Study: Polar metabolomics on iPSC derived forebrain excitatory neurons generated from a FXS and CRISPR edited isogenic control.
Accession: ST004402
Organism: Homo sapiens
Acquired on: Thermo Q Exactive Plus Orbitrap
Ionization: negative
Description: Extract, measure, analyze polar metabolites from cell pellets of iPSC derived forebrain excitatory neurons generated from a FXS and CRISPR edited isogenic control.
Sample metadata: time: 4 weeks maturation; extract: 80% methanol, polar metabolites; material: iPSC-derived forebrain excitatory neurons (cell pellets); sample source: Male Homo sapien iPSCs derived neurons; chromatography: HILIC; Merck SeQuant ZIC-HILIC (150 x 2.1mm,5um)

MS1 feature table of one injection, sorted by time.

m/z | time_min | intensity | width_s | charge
408.142 | 4.98 | 1.0e5 | 12 | 1
165.091 | 4.98 | 9.0e4 | 91 | -
187.098 | 4.98 | 7.0e4 | 26 | -
197.057 | 4.98 | 6.7e4 | 16 | -
72.008 | 4.98 | 6.4e4 | 26 | -
165.018 | 4.98 | 6.3e4 | 101 | -
385.071 | 4.98 | 5.4e4 | 13 | 1
168.041 | 4.98 | 5.4e4 | 7 | -
222.030 | 4.98 | 5.1e4 | 10 | -
107.060 | 4.98 | 5.0e4 | 27 | -
236.105 | 4.98 | 4.6e4 | 36 | -
139.014 | 4.98 | 4.5e4 | 6 | -
192.088 | 4.98 | 4.3e4 | 10 | -
174.086 | 4.98 | 4.3e4 | 6 | -
192.041 | 4.98 | 3.8e4 | 7 | -
94.037 | 4.98 | 3.6e4 | 7 | -
238.128 | 4.99 | 1.4e5 | 25 | -
578.187 | 4.99 | 3.9e4 | 16 | 1
170.996 | 5.01 | 2.5e5 | 33 | -
338.037 | 5.01 | 2.2e5 | 16 | -
194.056 | 5.01 | 4.7e4 | 7 | -
220.101 | 5.01 | 4.5e4 | 4 | -
279.039 | 5.01 | 4.2e4 | 11 | -
248.054 | 5.01 | 4.1e4 | 10 | -
137.939 | 5.01 | 3.7e4 | 25 | -
164.064 | 5.03 | 2.4e5 | 9 | -
165.068 | 5.03 | 1.1e5 | 16 | -
391.126 | 5.03 | 1.1e5 | 16 | -
140.071 | 5.03 | 7.2e4 | 40 | -
123.066 | 5.03 | 5.8e4 | 30 | -
265.148 | 5.03 | 5.8e4 | 22 | -
215.057 | 5.03 | 5.4e4 | 66 | -
137.071 | 5.03 | 5.4e4 | 49 | -
186.041 | 5.03 | 4.9e4 | 53 | -
149.071 | 5.03 | 4.5e4 | 11 | -
282.052 | 5.03 | 4.1e4 | 9 | -
219.088 | 5.05 | 1.0e5 | 58 | -
132.867 | 5.05 | 6.2e4 | 30 | -
214.109 | 5.05 | 5.3e4 | 12 | -
107.049 | 5.05 | 3.5e4 | 7 | -
124.039 | 5.08 | 4.7e4 | 52 | -
117.020 | 5.10 | 1.9e5 | 12 | -
72.992 | 5.10 | 5.9e4 | 29 | -
141.030 | 5.10 | 5.3e4 | 35 | -
273.111 | 5.10 | 5.2e4 | 11 | -
192.077 | 5.10 | 5.1e4 | 37 | -
180.041 | 5.10 | 4.9e4 | 7 | -
126.055 | 5.10 | 4.6e4 | 6 | -
139.061 | 5.10 | 4.4e4 | 9 | -
232.120 | 5.10 | 4.1e4 | 4 | -
192.066 | 5.13 | 1.8e5 | 27 | -
310.029 | 5.13 | 5.2e4 | 16 | -
267.066 | 5.13 | 4.4e4 | 19 | -
96.976 | 5.13 | 3.5e4 | 6 | -
156.066 | 5.13 | 3.5e4 | 9 | -
328.046 | 5.15 | 2.5e5 | 17 | -
199.037 | 5.17 | 5.4e4 | 13 | -
151.039 | 5.17 | 4.5e4 | 17 | -
151.070 | 5.17 | 4.3e4 | 7 | -
154.946 | 5.20 | 8.6e4 | 22 | -
122.966 | 5.20 | 5.7e4 | 20 | -
192.077 | 5.20 | 5.0e4 | 27 | -
206.068 | 5.20 | 4.1e4 | 7 | -
133.991 | 5.20 | 3.5e4 | 10 | -
116.034 | 5.22 | 9.7e4 | 20 | -
194.905 | 5.22 | 7.3e4 | 30 | -
155.045 | 5.22 | 5.5e4 | 29 | -
96.976 | 5.22 | 4.9e4 | 10 | -
113.023 | 5.22 | 4.5e4 | 32 | -
126.055 | 5.22 | 3.8e4 | 9 | -
172.957 | 5.25 | 1.7e5 | 30 | -
78.958 | 5.25 | 6.8e4 | 36 | -
163.039 | 5.25 | 4.0e4 | 23 | -
120.032 | 5.25 | 3.9e4 | 6 | -
71.012 | 5.27 | 6.0e4 | 46 | -
312.011 | 5.27 | 4.3e4 | 14 | -
162.959 | 5.29 | 1.3e5 | 19 | -
228.932 | 5.29 | 9.0e4 | 13 | -
94.037 | 5.29 | 4.3e4 | 14 | -
156.942 | 5.29 | 3.9e4 | 9 | -
117.020 | 5.32 | 1.6e5 | 7 | -
74.992 | 5.32 | 3.7e4 | 19 | -
72.008 | 5.32 | 3.5e4 | 14 | -
141.091 | 5.32 | 3.5e4 | 6 | -
106.036 | 5.34 | 6.2e4 | 6 | -
131.060 | 5.34 | 5.8e4 | 36 | -
109.003 | 5.34 | 4.7e4 | 23 | -
192.088 | 5.34 | 3.9e4 | 6 | -
83.032 | 5.34 | 3.8e4 | 9 | -
87.007 | 5.37 | 1.3e5 | 128 | -
215.064 | 5.37 | 7.7e4 | 6 | -
215.082 | 5.37 | 7.1e4 | 17 | -
164.065 | 5.37 | 6.4e4 | 17 | -
119.035 | 5.37 | 5.6e4 | 17 | -
189.089 | 5.37 | 4.9e4 | 29 | -
96.044 | 5.37 | 4.6e4 | 17 | -
151.070 | 5.37 | 4.1e4 | 17 | -
92.013 | 5.37 | 3.7e4 | 15 | -
206.068 | 5.37 | 3.5e4 | 6 | -
119.043 | 5.39 | 8.4e4 | 17 | -
